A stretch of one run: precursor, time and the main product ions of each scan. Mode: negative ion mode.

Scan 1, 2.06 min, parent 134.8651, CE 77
86.864 1
99.926 6
134.866 100

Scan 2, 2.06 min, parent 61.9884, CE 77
45.993 7
61.988 100

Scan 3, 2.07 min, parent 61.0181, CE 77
61.018 100

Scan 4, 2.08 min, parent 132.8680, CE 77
55.309 1
59.835 1
65.015 2
132.868 100

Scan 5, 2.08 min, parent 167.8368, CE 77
132.868 100
167.837 11

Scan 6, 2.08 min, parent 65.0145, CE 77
50.257 2
65.015 100

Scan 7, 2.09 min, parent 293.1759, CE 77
71.014 7
192.116 5
220.147 50
221.155 100
236.106 75
274.882 5
293.180 5

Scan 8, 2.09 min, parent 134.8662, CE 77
62.067 1
99.926 4
134.866 100

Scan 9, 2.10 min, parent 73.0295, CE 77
73.030 100

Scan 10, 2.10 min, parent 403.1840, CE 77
55.051 15
61.988 100
62.906 14
223.111 14
340.190 28
356.652 17

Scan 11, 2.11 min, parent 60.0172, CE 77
60.017 100

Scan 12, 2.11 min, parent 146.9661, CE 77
45.994 8
61.988 100
88.362 3

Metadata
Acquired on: Thermo Orbitrap Exploris 240
Run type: pooled QC
Sample: material: Bacterial cells
Title: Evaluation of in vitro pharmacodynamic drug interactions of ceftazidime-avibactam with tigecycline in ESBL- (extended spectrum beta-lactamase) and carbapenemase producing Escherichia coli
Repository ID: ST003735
